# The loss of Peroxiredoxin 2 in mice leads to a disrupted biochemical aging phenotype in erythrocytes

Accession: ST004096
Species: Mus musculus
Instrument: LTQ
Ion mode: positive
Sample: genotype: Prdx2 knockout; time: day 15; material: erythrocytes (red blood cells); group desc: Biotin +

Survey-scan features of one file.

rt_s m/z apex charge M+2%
218 190.0 4.8e4 - -
218 114.2 4.0e4 - -
218 122.3 9.8e3 - -
218 406.5 6.2e3 - -
219 379.2 3.4e4 1 28
219 378.0 2.2e4 - -
219 118.2 1.3e4 - -
219 308.9 9.7e3 - -
219 381.9 7.0e3 - -
219 522.5 6.5e3 - -
219 740.4 9.9e3 - -
219 390.4 7.9e3 - -
220 386.3 2.3e4 1 -
220 409.9 1.3e4 - -
220 307.9 7.6e3 - -
220 486.2 6.3e3 - -
220 331.0 1.2e4 - -
220 405.1 1.0e4 - -
220 416.4 8.2e3 - -
220 609.9 6.2e3 - -
220 145.2 2.0e4 - -
220 478.1 1.1e4 - -
220 459.4 6.1e3 - -
220 421.4 6.0e3 - -
221 164.1 4.4e4 - -
221 409.3 1.8e4 - -
221 413.2 1.2e4 - -
221 105.1 1.2e4 - -
221 376.4 6.0e3 - -
221 276.1 1.1e4 - -
222 339.2 6.6e3 - -
223 319.1 3.3e4 - -
223 392.9 1.8e4 - -
223 116.2 1.2e4 - -
223 320.1 1.2e4 - -
223 389.3 7.5e3 - -
223 408.4 2.1e4 - -
223 462.2 9.4e3 1 -
223 371.3 8.3e3 - -
223 341.2 7.5e3 - -
223 428.0 6.7e3 - -
224 415.2 7.6e3 - -
225 143.2 2.9e4 - -
225 160.2 2.0e4 - -
225 121.2 1.4e4 - -
225 142.2 9.1e3 - -
225 349.1 6.8e3 - -
226 321.2 5.3e4 - -
226 240.1 3.1e4 - -
226 423.9 9.3e3 - -
226 400.3 7.7e3 - -
226 363.2 6.3e3 - -
226 315.3 3.1e4 - -
226 423.2 2.5e4 - -
226 414.5 1.1e4 - -
227 411.5 5.8e4 - -
227 430.3 2.3e4 1 -
227 810.7 1.6e4 - -
227 407.4 1.5e4 - -
227 132.2 1.4e4 - -
227 430.9 1.1e4 - -
227 432.2 1.0e4 - -
227 266.1 8.3e3 - -
227 292.0 1.2e4 - -
228 101.2 6.0e4 - -
228 163.1 3.8e4 - -
228 257.9 8.1e3 - -
228 422.0 7.0e3 - -
228 424.9 6.3e3 - -
228 462.1 2.7e4 1 -
228 412.9 1.6e4 - -
228 378.0 5.7e4 - -
228 377.0 5.0e4 - -
228 383.3 2.7e4 - -
228 379.1 2.4e4 1 23
228 361.1 1.8e4 - -
228 360.2 1.5e4 - -
228 384.3 1.1e4 - -
228 362.3 9.4e3 - -
228 805.0 6.6e3 - -
228 494.1 6.5e3 - -
229 319.0 2.2e4 - -
229 361.3 1.7e4 - -
229 382.4 1.5e4 - -
229 445.3 4.1e4 - -
229 254.1 1.7e4 - -
229 376.2 1.5e4 - -
229 259.1 1.2e4 - -
229 398.2 8.5e3 - -
229 438.0 7.1e3 - -
230 392.1 1.1e4 - -
230 434.2 1.1e4 - -
230 405.1 7.8e3 - -
230 446.0 7.8e3 - -
230 429.0 7.4e3 - -
230 452.2 1.5e4 - -
230 162.1 1.3e4 - -
230 411.9 2.7e4 - -
230 191.1 2.0e4 - -
230 366.4 7.1e3 - -
